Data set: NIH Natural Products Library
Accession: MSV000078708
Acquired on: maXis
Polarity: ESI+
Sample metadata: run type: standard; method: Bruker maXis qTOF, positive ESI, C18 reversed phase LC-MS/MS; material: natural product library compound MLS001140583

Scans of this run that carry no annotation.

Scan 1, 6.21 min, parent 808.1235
139.914 ... 75
157.973 ... 66
162.899 ... 51
171.016 ... 64
209.869 ... 55
301.181 ... 51
320.018 ... 50
333.224 ... 71
333.678 ... 62
335.229 ... 54
353.336 ... 104
361.230 ... 58
371.274 ... 130
372.266 ... 53
379.265 ... 49
389.097 ... 55
433.678 ... 49
460.361 ... 148
461.374 ... 75
466.317 ... 66
469.341 ... 53
482.074 ... 66
482.352 ... 999
482.405 ... 73
483.352 ... 181
492.051 ... 49
540.307 ... 77
729.910 ... 58

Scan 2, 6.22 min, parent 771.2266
108.002 ... 390
133.121 ... 232
163.087 ... 318
183.154 ... 278
185.134 ... 278
233.983 ... 212
274.218 ... 251
275.191 ... 390
299.029 ... 271
371.253 ... 205
372.281 ... 258
377.302 ... 258
419.311 ... 225
458.975 ... 278
463.397 ... 298
482.351 ... 999
488.846 ... 232
491.005 ... 232
498.328 ... 271
507.439 ... 245
508.434 ... 238
538.310 ... 225
545.845 ... 271
562.305 ... 258
683.647 ... 251
685.601 ... 304
749.557 ... 232
754.994 ... 205

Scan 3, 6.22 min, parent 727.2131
142.098 ... 558
155.111 ... 569
186.138 ... 953
199.152 ... 616
201.171 ... 581
214.184 ... 627
215.147 ... 650
229.167 ... 453
232.163 ... 465
274.208 ... 604
343.228 ... 534
371.285 ... 674
373.273 ... 534
383.292 ... 500
388.171 ... 511
391.354 ... 674
464.403 ... 546
481.013 ... 534
507.429 ... 929
557.736 ... 500
641.542 ... 999
642.525 ... 732
644.553 ... 546
651.394 ... 569
666.513 ... 546
686.164 ... 534
693.095 ... 488
725.244 ... 511

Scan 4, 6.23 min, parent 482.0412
132.072 ... 454
154.089 ... 472
175.949 ... 200
194.107 ... 817
198.182 ... 727
231.059 ... 672
232.052 ... 708
234.262 ... 727
235.919 ... 581
274.876 ... 618
283.251 ... 981
316.940 ... 836
338.977 ... 745
366.060 ... 708
378.010 ... 418
396.111 ... 817
422.187 ... 999
424.169 ... 708
425.152 ... 563
431.418 ... 200
437.170 ... 654
437.200 ... 545
438.170 ... 708
452.118 ... 527
458.165 ... 654
458.387 ... 509
475.859 ... 509
479.265 ... 708

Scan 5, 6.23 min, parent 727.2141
127.114 ... 735
128.950 ... 838
140.085 ... 603
171.060 ... 720
176.208 ... 720
184.104 ... 706
199.091 ... 794
216.109 ... 999
230.820 ... 882
239.860 ... 647
301.154 ... 720
303.885 ... 720
372.168 ... 735
398.352 ... 617
479.239 ... 691
482.213 ... 691
512.802 ... 764
522.147 ... 676
539.174 ... 750
603.408 ... 691
622.466 ... 706
641.370 ... 955
642.358 ... 896
664.194 ... 617
683.771 ... 706
695.378 ... 852
724.485 ... 706
724.539 ... 617

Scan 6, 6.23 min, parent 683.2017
127.034 ... 335
140.078 ... 282
155.069 ... 342
161.026 ... 268
214.126 ... 355
215.092 ... 295
217.067 ... 335
229.106 ... 295
235.073 ... 268
259.111 ... 282
271.088 ... 329
271.153 ... 275
289.126 ... 322
321.092 ... 282
325.651 ... 342
336.128 ... 375
357.155 ... 288
358.104 ... 275
384.879 ... 275
401.170 ... 389
482.189 ... 288
497.779 ... 389
529.311 ... 275
536.262 ... 308
597.316 ... 999
653.232 ... 275
679.454 ... 369
680.462 ... 288

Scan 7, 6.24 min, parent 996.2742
107.969 ... 77
135.004 ... 65
302.129 ... 60
329.704 ... 64
330.790 ... 51
380.961 ... 53
433.413 ... 51
472.098 ... 53
482.035 ... 90
482.200 ... 999
483.080 ... 49
483.201 ... 497
483.272 ... 53
483.367 ... 51
484.213 ... 199
485.217 ... 53
486.384 ... 53
500.210 ... 87
500.269 ... 51
501.169 ... 56
537.377 ... 115
537.402 ... 60
538.167 ... 49
538.320 ... 52
538.392 ... 130
566.781 ... 49
672.777 ... 49
737.318 ... 48

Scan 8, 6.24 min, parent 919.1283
135.006 ... 539
206.208 ... 460
243.101 ... 421
247.202 ... 460
250.912 ... 401
281.161 ... 411
307.124 ... 421
321.930 ... 421
333.119 ... 725
361.134 ... 470
371.163 ... 999
379.129 ... 548
396.662 ... 450
447.156 ... 421
451.954 ... 411
460.215 ... 989
460.336 ... 421
461.220 ... 509
462.228 ... 411
482.207 ... 646
513.109 ... 509
565.947 ... 441
566.013 ... 450
583.731 ... 460
677.975 ... 774
694.466 ... 450
789.993 ... 578
882.548 ... 411

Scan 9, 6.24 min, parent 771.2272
102.013 ... 754
199.091 ... 789
214.920 ... 736
226.960 ... 771
253.149 ... 736
304.146 ... 999
309.875 ... 982
332.878 ... 666
341.161 ... 718
357.799 ... 718
359.212 ... 649
371.167 ... 596
375.160 ... 736
387.836 ... 614
445.247 ... 876
465.256 ... 718
467.784 ... 526
482.203 ... 614
484.201 ... 736
489.088 ... 578
553.118 ... 894
555.180 ... 701
559.140 ... 631
637.638 ... 684
653.440 ... 578
683.427 ... 649
685.458 ... 649
767.529 ... 736

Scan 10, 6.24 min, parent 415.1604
136.105 ... 381
190.881 ... 527
229.071 ... 817
256.223 ... 381
257.065 ... 708
259.137 ... 817
277.098 ... 744
283.268 ... 509
287.086 ... 618
288.081 ... 399
301.140 ... 236
303.234 ... 835
305.087 ... 853
317.936 ... 509
331.213 ... 817
371.165 ... 726
371.192 ... 599
372.151 ... 999

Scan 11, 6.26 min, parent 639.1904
153.048 ... 352
157.003 ... 324
157.068 ... 338
171.062 ... 345
175.978 ... 324
184.099 ... 403
186.082 ... 381
199.097 ... 669
215.087 ... 374
216.930 ... 352
243.119 ... 676
244.132 ... 338
286.934 ... 396
287.148 ... 525
288.142 ... 453
301.140 ... 453
361.188 ... 920
361.222 ... 324
417.693 ... 331
454.276 ... 338
478.146 ... 388
507.324 ... 345
535.102 ... 381
551.085 ... 352
553.304 ... 999
554.298 ... 554
567.208 ... 410
615.411 ... 374

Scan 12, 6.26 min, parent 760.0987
133.085 ... 118
190.992 ... 54
221.945 ... 48
259.093 ... 67
285.023 ... 57
302.147 ... 58
313.946 ... 50
343.131 ... 50
349.196 ... 61
371.182 ... 68
388.256 ... 64
419.173 ... 54
421.493 ... 70
440.189 ... 52
451.138 ... 57
452.158 ... 98
464.128 ... 77
466.167 ... 54
469.426 ... 54
482.204 ... 999
483.081 ... 57
483.210 ... 425
484.207 ... 108
484.587 ... 52
500.210 ... 68
511.114 ... 57
514.829 ... 63
537.411 ... 60

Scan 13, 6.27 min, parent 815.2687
135.002 ... 45
158.972 ... 50
198.962 ... 43
294.686 ... 39
301.148 ... 49
302.142 ... 49
323.780 ... 50
329.243 ... 52
348.003 ... 42
355.154 ... 51
369.208 ... 43
370.205 ... 55
371.159 ... 109
374.825 ... 39
388.151 ... 37
408.358 ... 40
411.856 ... 66
457.761 ... 39
484.508 ... 49
489.291 ... 58
530.297 ... 49
537.390 ... 999
538.394 ... 418
539.395 ... 84
540.451 ... 46
548.164 ... 39
593.636 ... 58
704.721 ... 49

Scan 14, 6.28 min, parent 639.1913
142.062 ... 506
164.206 ... 790
188.068 ... 580
199.096 ... 987
200.099 ... 654
218.074 ... 567
243.124 ... 777
259.113 ... 518
271.152 ... 802
279.196 ... 531
302.140 ... 962
304.153 ... 617
313.826 ... 604
331.178 ... 555
347.175 ... 592
362.255 ... 543
371.157 ... 617
375.199 ... 518
414.324 ... 617
419.228 ... 728
446.543 ... 555
501.870 ... 555
503.230 ... 518
540.706 ... 567
553.296 ... 999
576.523 ... 666
599.358 ... 543
636.931 ... 543

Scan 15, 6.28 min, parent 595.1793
155.067 ... 770
177.163 ... 428
183.096 ... 419
184.099 ... 523
199.098 ... 419
200.095 ... 457
201.081 ... 419
201.101 ... 485
232.125 ... 438
243.124 ... 514
273.147 ... 542
287.149 ... 552
289.106 ... 552
301.138 ... 495
303.131 ... 752
317.139 ... 495
317.745 ... 419
318.116 ... 856
320.137 ... 504
320.223 ... 504
331.173 ... 656
347.181 ... 523
366.130 ... 419
487.901 ... 457
509.267 ... 999
510.267 ... 600
566.649 ... 533
590.725 ... 428

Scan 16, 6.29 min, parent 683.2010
135.002 ... 648
146.923 ... 754
155.065 ... 789
162.921 ... 596
172.093 ... 771
185.083 ... 578
186.089 ... 771
243.130 ... 596
299.944 ... 648
301.136 ... 631
301.161 ... 754
321.149 ... 684
323.218 ... 684
334.307 ... 648
362.892 ... 631
371.166 ... 859
372.177 ... 754
403.322 ... 578
405.162 ... 648
405.235 ... 684
409.139 ... 841
415.260 ... 666
419.224 ... 631
479.283 ... 754
496.653 ... 999
597.327 ... 684
643.043 ... 964
679.916 ... 684

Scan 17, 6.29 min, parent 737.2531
226.954 ... 516
243.139 ... 450
277.702 ... 599
300.868 ... 599
311.149 ... 999
311.209 ... 849
313.929 ... 483
319.169 ... 583
333.031 ... 383
346.139 ... 716
357.156 ... 500
371.162 ... 516
373.167 ... 949
389.273 ... 466
406.169 ... 483
449.179 ... 500
459.185 ... 416
468.176 ... 500
504.235 ... 750
507.674 ... 733
543.217 ... 583
569.310 ... 366
593.326 ... 650
610.755 ... 750
685.319 ... 583
697.791 ... 483
727.205 ... 366
733.849 ... 316

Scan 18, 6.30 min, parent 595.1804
127.037 ... 492
128.040 ... 185
142.064 ... 192
155.067 ... 289
171.064 ... 370
185.084 ... 259
186.087 ... 307
200.099 ... 174
227.134 ... 192
258.139 ... 192
259.114 ... 555
273.138 ... 181
287.144 ... 292
303.136 ... 170
317.199 ... 163
331.175 ... 318
337.098 ... 170
347.184 ... 203
348.171 ... 189
375.189 ... 263
397.849 ... 189
461.850 ... 200
470.958 ... 244
507.333 ... 207
509.268 ... 999
510.286 ... 337
511.269 ... 281
593.239 ... 203

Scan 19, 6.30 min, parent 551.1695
150.154 ... 295
155.071 ... 302
156.067 ... 327
169.069 ... 258
171.063 ... 295
184.107 ... 277
185.083 ... 270
187.092 ... 270
199.094 ... 453
202.082 ... 314
215.081 ... 308
254.913 ... 245
259.115 ... 245
262.032 ... 321
264.823 ... 239
272.033 ... 239
287.143 ... 346
303.142 ... 572
306.996 ... 251
356.028 ... 245
389.037 ... 314
391.353 ... 327
447.843 ... 346
465.249 ... 999
466.247 ... 503
479.250 ... 251
479.553 ... 251
549.370 ... 270

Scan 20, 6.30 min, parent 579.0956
168.935 ... 138
207.206 ... 149
274.965 ... 117
300.885 ... 117
301.138 ... 999
302.142 ... 507
303.127 ... 89
303.154 ... 138
303.251 ... 191
327.883 ... 131
333.151 ... 138
343.135 ... 170
358.986 ... 117
364.870 ... 170
371.152 ... 145
372.160 ... 149
376.171 ... 117
393.221 ... 110
401.170 ... 195
405.231 ... 106
409.199 ... 110
411.142 ... 113
457.932 ... 103
482.180 ... 99
560.525 ... 135
574.908 ... 149
577.335 ... 99
577.402 ... 92

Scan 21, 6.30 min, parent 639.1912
109.066 ... 479
111.041 ... 793
113.057 ... 547
121.008 ... 547
127.035 ... 616
155.066 ... 575
156.072 ... 547
184.067 ... 506
215.084 ... 602
249.118 ... 520
288.927 ... 547
301.134 ... 520
319.173 ... 671
341.216 ... 547
357.159 ... 561
359.193 ... 575
363.002 ... 616
363.175 ... 712
371.164 ... 999
376.198 ... 506
376.252 ... 575
487.861 ... 520
553.284 ... 862
554.295 ... 534
583.352 ... 575
592.279 ... 492
608.366 ... 971
616.725 ... 588

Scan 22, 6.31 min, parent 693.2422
158.964 ... 859
226.958 ... 939
239.143 ... 799
240.070 ... 799
260.890 ... 680
297.264 ... 759
297.979 ... 699
301.122 ... 959
301.155 ... 879
312.217 ... 680
316.714 ... 659
338.245 ... 659
343.135 ... 699
345.132 ... 799
369.140 ... 720
371.168 ... 979
371.197 ... 999
415.199 ... 680
419.182 ... 799
495.106 ... 659
544.192 ... 659
559.103 ... 819
595.310 ... 639
596.685 ... 740
635.149 ... 720
646.834 ... 699
682.424 ... 819
691.451 ... 879

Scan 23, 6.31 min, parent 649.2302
194.074 ... 911
250.181 ... 841
308.039 ... 754
371.197 ... 771
391.010 ... 578
393.156 ... 613
394.165 ... 613
394.991 ... 613
395.189 ... 613
400.075 ... 596
401.154 ... 999
415.142 ... 754
424.206 ... 596
431.141 ... 911
451.870 ... 596
479.168 ... 578
496.994 ... 683
499.207 ... 718
527.414 ... 596
552.286 ... 631
580.975 ... 718
605.601 ... 683
612.152 ... 718
625.654 ... 578
631.893 ... 701
635.921 ... 578
636.564 ... 613
645.013 ... 666

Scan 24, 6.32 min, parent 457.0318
173.094 ... 42
201.092 ... 73
227.070 ... 50
251.070 ... 44
255.066 ... 79
277.050 ... 49
280.073 ... 42
287.128 ... 71
293.113 ... 78
302.103 ... 79
308.101 ... 67
309.109 ... 85
311.126 ... 49
337.108 ... 54
341.101 ... 45
351.088 ... 81
369.096 ... 174
370.102 ... 49
371.182 ... 66
379.152 ... 197
380.156 ... 45
393.167 ... 80
397.164 ... 641
398.168 ... 179
421.164 ... 999
422.168 ... 285
423.167 ... 49
439.172 ... 42

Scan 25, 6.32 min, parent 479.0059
153.997 ... 157
228.155 ... 176
234.890 ... 176
241.742 ... 205
303.068 ... 195
310.122 ... 228
323.129 ... 200
343.190 ... 166
351.137 ... 190
367.180 ... 176
373.186 ... 238
393.179 ... 314
394.154 ... 190
395.178 ... 195
395.206 ... 233
399.172 ... 247
405.089 ... 276
409.429 ... 319
417.157 ... 219
417.190 ... 195
418.161 ... 314
419.184 ... 162
433.164 ... 185
435.177 ... 999
436.172 ... 471
461.157 ... 771
462.165 ... 314
477.216 ... 181

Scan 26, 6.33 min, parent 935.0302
435.177 ... 399
436.178 ... 96
461.157 ... 281
462.158 ... 99
479.168 ... 999
480.171 ... 270

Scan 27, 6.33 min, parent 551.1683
127.039 ... 301
142.062 ... 276
156.076 ... 314
171.062 ... 289
177.811 ... 408
186.083 ... 496
199.092 ... 716
201.082 ... 371
214.119 ... 289
216.116 ... 301
217.056 ... 308
240.200 ... 320
243.117 ... 295
271.164 ... 389
274.089 ... 333
290.014 ... 333
313.157 ... 339
313.186 ... 358
331.171 ... 301
356.386 ... 339
441.527 ... 364
445.077 ... 314
449.264 ... 327
465.247 ... 999
466.249 ... 490
505.909 ... 327
525.332 ... 301
548.382 ... 446

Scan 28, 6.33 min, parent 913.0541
205.085 ... 31
343.192 ... 33
356.124 ... 32
357.131 ... 44
369.098 ... 89
370.098 ... 36
371.186 ... 108
395.185 ... 65
397.164 ... 425
398.165 ... 80
413.195 ... 134
414.197 ... 56
421.163 ... 579
422.167 ... 151
439.175 ... 426
440.178 ... 154
457.186 ... 999
458.188 ... 242
459.192 ... 68

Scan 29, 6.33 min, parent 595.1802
127.042 ... 666
142.050 ... 469
169.891 ... 481
170.091 ... 444
171.060 ... 999
172.064 ... 542
174.993 ... 530
186.084 ... 616
199.980 ... 444
243.119 ... 567
256.989 ... 456
286.999 ... 493
296.010 ... 530
298.046 ... 518
301.891 ... 728
318.154 ... 469
365.245 ... 802
390.995 ... 542
412.083 ... 592
432.168 ... 555
442.109 ... 481
460.090 ... 456
469.234 ... 493
485.131 ... 444
499.319 ... 604
510.285 ... 814
537.324 ... 641
593.230 ... 481

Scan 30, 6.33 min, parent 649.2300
147.113 ... 491
197.083 ... 636
232.748 ... 454
290.781 ... 472
297.299 ... 400
339.198 ... 854
341.353 ... 618
359.160 ... 818
384.213 ... 545
385.146 ... 800
392.252 ... 345
397.171 ... 509
400.072 ... 472
421.142 ... 436
421.228 ... 527
432.176 ... 999
435.056 ... 345
436.178 ... 418
457.162 ... 636
460.295 ... 545
466.108 ... 636
511.655 ... 472
630.854 ... 708
632.815 ... 345
645.266 ... 763
645.439 ... 291
646.951 ... 727
647.463 ... 890

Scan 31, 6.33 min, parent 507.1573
111.037 ... 387
171.060 ... 533
171.077 ... 401
193.055 ... 423
201.087 ... 430
235.217 ... 408
238.956 ... 365
239.892 ... 365
269.126 ... 379
281.252 ... 401
284.194 ... 379
290.058 ... 372
340.196 ... 394
350.038 ... 496
350.092 ... 394
358.101 ... 365
369.097 ... 401
381.187 ... 547
382.280 ... 379
386.178 ... 445
397.160 ... 598
398.171 ... 584
403.079 ... 452
421.219 ... 999
422.230 ... 569
435.272 ... 394
440.140 ... 387
505.326 ... 408

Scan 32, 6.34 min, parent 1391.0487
435.176 ... 212
436.179 ... 57
461.156 ... 170
462.158 ... 35
479.168 ... 999
480.171 ... 243
481.174 ... 43

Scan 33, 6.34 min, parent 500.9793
117.900 ... 321
157.063 ... 375
165.018 ... 384
210.044 ... 473
296.106 ... 330
303.023 ... 357
316.006 ... 392
337.094 ... 375
338.099 ... 428
355.087 ... 455
357.089 ... 571
389.105 ... 410
393.168 ... 999
394.176 ... 624
395.194 ... 401
397.156 ... 624
398.179 ... 339
403.299 ... 401
403.878 ... 357
413.118 ... 437
413.164 ... 357
415.167 ... 455
421.951 ... 330
445.144 ... 384
451.160 ... 339
457.158 ... 339
465.107 ... 446
499.265 ... 330

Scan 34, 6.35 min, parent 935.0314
405.093 ... 48
435.177 ... 404
436.180 ... 117
461.156 ... 301
462.161 ... 92
463.161 ... 36
479.169 ... 999
480.171 ... 307
481.173 ... 41

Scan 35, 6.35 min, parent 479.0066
131.079 ... 150
132.079 ... 162
183.131 ... 158
215.131 ... 205
245.114 ... 166
275.977 ... 150
308.851 ... 190
316.704 ... 174
325.136 ... 146
352.153 ... 194
367.171 ... 194
385.107 ... 201
402.276 ... 182
405.097 ... 284
405.861 ... 154
406.112 ... 182
417.173 ... 272
417.820 ... 221
421.151 ... 194
423.171 ... 154
435.179 ... 999
436.178 ... 422
437.167 ... 178
461.158 ... 560
462.153 ... 182
462.161 ... 150
463.178 ... 158
475.284 ... 170

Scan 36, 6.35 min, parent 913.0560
343.117 ... 39
356.125 ... 35
357.134 ... 48
369.097 ... 65
371.184 ... 101
395.185 ... 66
397.165 ... 431
398.168 ... 122
413.194 ... 94
414.197 ... 32
421.165 ... 548
422.169 ... 155
423.169 ... 34
439.175 ... 405
440.180 ... 145
457.186 ... 999
458.189 ... 272
459.191 ... 44
460.218 ... 32

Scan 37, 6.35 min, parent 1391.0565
435.180 ... 236
436.178 ... 53
461.156 ... 177
462.157 ... 57
479.167 ... 999
480.172 ... 250
481.176 ... 51

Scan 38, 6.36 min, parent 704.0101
216.055 ... 303
226.080 ... 345
279.084 ... 333
304.130 ... 327
318.041 ... 315
353.098 ... 315
357.127 ... 303
395.192 ... 981
396.131 ... 363
396.238 ... 333
397.158 ... 440
398.178 ... 309
399.669 ... 327
401.166 ... 399
402.144 ... 303
411.680 ... 303
432.165 ... 999
433.160 ... 482
439.077 ... 494
445.154 ... 886
451.152 ... 434
454.261 ... 309
456.180 ... 339
475.089 ... 339
477.113 ... 500
495.090 ... 363
497.158 ... 351
513.140 ... 351

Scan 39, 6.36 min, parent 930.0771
305.819 ... 31
343.122 ... 31
371.173 ... 40
395.182 ... 78
397.163 ... 104
405.093 ... 138
418.186 ... 124
419.202 ... 49
420.206 ... 105
421.161 ... 62
422.161 ... 40
432.172 ... 168
432.668 ... 38
434.157 ... 33
435.179 ... 420
436.172 ... 45
439.178 ... 166
440.175 ... 56
445.158 ... 43
457.182 ... 322
458.185 ... 121
459.180 ... 45
461.157 ... 347
462.172 ... 30
479.165 ... 999
480.164 ... 60
537.387 ... 46

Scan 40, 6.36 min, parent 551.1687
111.021 ... 573
111.052 ... 481
158.055 ... 870
249.106 ... 592
251.970 ... 425
260.113 ... 870
288.140 ... 407
289.151 ... 684
290.188 ... 333
303.141 ... 814
309.036 ... 647
311.311 ... 925
313.175 ... 870
315.971 ... 555
322.007 ... 573
332.190 ... 333
364.126 ... 610
428.139 ... 814
430.957 ... 832
457.094 ... 647
465.254 ... 610
466.259 ... 740
469.134 ... 500
493.280 ... 647
498.670 ... 629
507.868 ... 351
549.294 ... 999
549.345 ... 573

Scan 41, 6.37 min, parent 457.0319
201.091 ... 69
217.088 ... 53
235.076 ... 51
255.065 ... 173
265.122 ... 58
267.065 ... 65
269.080 ... 59
280.074 ... 53
283.132 ... 53
287.125 ... 69
293.115 ... 75
302.107 ... 72
308.103 ... 75
309.111 ... 136
337.107 ... 75
341.104 ... 67
351.086 ... 81
369.096 ... 280
370.100 ... 53
371.186 ... 78
379.153 ... 156
393.171 ... 56
397.164 ... 704
398.166 ... 148
421.164 ... 999
422.165 ... 354
423.170 ... 52
439.177 ... 90

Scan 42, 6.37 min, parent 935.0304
342.354 ... 30
371.163 ... 38
393.154 ... 49
393.182 ... 32
418.193 ... 32
419.194 ... 50
420.205 ... 999
421.208 ... 244
422.211 ... 41
432.169 ... 70
435.178 ... 311
436.176 ... 86
461.156 ... 275
462.159 ... 75
479.167 ... 859
479.230 ... 47
479.366 ... 35
480.170 ... 194
481.183 ... 76
538.395 ... 39

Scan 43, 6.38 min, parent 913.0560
127.906 ... 110
160.900 ... 98
175.072 ... 101
201.085 ... 172
236.112 ... 103
265.080 ... 110
295.063 ... 101
351.098 ... 116
353.162 ... 141
353.817 ... 107
362.127 ... 114
369.095 ... 237
371.006 ... 96
371.164 ... 143
395.200 ... 190
397.162 ... 270
398.169 ... 143
413.195 ... 261
421.167 ... 391
422.167 ... 257
439.178 ... 702
440.165 ... 165
455.249 ... 107
457.186 ... 999
458.184 ... 270
458.295 ... 105
459.178 ... 114
507.136 ... 121

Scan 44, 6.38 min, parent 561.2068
107.968 ... 485
128.957 ... 597
178.927 ... 402
296.829 ... 583
317.047 ... 624
371.159 ... 999
379.139 ... 555
392.000 ... 485
393.166 ... 569
394.190 ... 444
395.178 ... 513
400.287 ... 485
407.177 ... 527
411.159 ... 763
414.173 ... 555
420.154 ... 555
423.805 ... 680
426.255 ... 472
427.020 ... 500
432.789 ... 402
435.183 ... 624
438.859 ... 458
460.774 ... 430
488.187 ... 527
501.153 ... 485
506.863 ... 527
559.268 ... 541
559.377 ... 485

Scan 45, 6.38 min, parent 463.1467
143.082 ... 448
176.082 ... 422
182.937 ... 482
199.090 ... 474
208.004 ... 474
222.966 ... 422
227.113 ... 396
259.103 ... 362
275.118 ... 353
288.079 ... 370
290.106 ... 387
302.102 ... 999
304.106 ... 431
318.093 ... 792
333.128 ... 680
337.159 ... 775
351.129 ... 637
352.130 ... 379
360.060 ... 362
363.037 ... 362
376.091 ... 413
379.067 ... 387
386.275 ... 422
396.021 ... 387
400.159 ... 405
401.181 ... 697
447.423 ... 405
461.136 ... 370

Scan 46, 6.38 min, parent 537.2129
99.870 ... 709
230.035 ... 467
235.055 ... 419
258.997 ... 516
261.106 ... 451
277.089 ... 387
307.171 ... 677
310.171 ... 451
347.214 ... 580
355.259 ... 467
369.206 ... 725
371.165 ... 757
372.180 ... 483
373.190 ... 387
388.285 ... 612
393.167 ... 500
417.287 ... 258
422.188 ... 999
424.506 ... 403
428.856 ... 709
435.156 ... 548
447.671 ... 725
461.140 ... 532
461.155 ... 387
461.164 ... 661
467.820 ... 612
493.160 ... 355
534.328 ... 387

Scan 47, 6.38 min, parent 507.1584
111.039 ... 913
142.059 ... 671
215.090 ... 741
231.020 ... 689
231.075 ... 999
274.128 ... 809
294.981 ... 947
295.107 ... 809
305.937 ... 792
353.061 ... 723
354.821 ... 861
365.148 ... 723
371.155 ... 689
381.187 ... 671
384.100 ... 654
397.131 ... 947
398.183 ... 826
419.196 ... 723
421.223 ... 654
421.230 ... 999
429.315 ... 706
441.272 ... 654
454.222 ... 826
455.164 ... 637
455.215 ... 723
460.193 ... 637
462.155 ... 741
492.882 ... 861

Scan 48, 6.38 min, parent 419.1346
152.987 ... 862
176.878 ... 686
187.065 ... 803
215.932 ... 98
220.841 ... 999
221.871 ... 353
226.957 ... 744
281.145 ... 784
291.848 ... 176
292.133 ... 548
293.104 ... 392
293.137 ... 803
294.140 ... 176
298.846 ... 548
298.904 ... 235
321.143 ... 686
334.151 ... 784
363.773 ... 979
392.236 ... 803
397.163 ... 627
401.159 ... 725
416.052 ... 646
416.150 ... 431
416.913 ... 353
416.954 ... 607

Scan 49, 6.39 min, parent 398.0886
207.078 ... 54
245.108 ... 999
246.111 ... 228
271.122 ... 412
272.125 ... 89
298.133 ... 70
299.118 ... 126

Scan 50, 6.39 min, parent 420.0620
138.156 ... 491
209.859 ... 721
214.128 ... 557
229.157 ... 999
236.075 ... 819
261.884 ... 819
289.106 ... 721
293.126 ... 622
302.143 ... 524
322.145 ... 721
324.246 ... 475
327.133 ... 262
329.171 ... 524
330.143 ... 835
334.173 ... 671
376.263 ... 458
378.387 ... 589
386.236 ... 409
390.873 ... 376
394.304 ... 295
394.383 ... 229
398.166 ... 688
408.849 ... 671
410.263 ... 736

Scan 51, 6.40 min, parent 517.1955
105.001 ... 999
143.018 ... 531
159.077 ... 417
191.121 ... 442
213.113 ... 455
285.140 ... 506
349.189 ... 506
357.099 ... 480
358.952 ... 442
359.072 ... 544
361.067 ... 657
373.193 ... 518
376.067 ... 468
380.069 ... 455
394.023 ... 430
405.075 ... 569
408.105 ... 480
427.130 ... 518
434.902 ... 531
435.179 ... 999
446.177 ... 544
447.300 ... 430
461.143 ... 594
479.172 ... 518
480.216 ... 569
490.291 ... 430
501.366 ... 480
501.767 ... 506
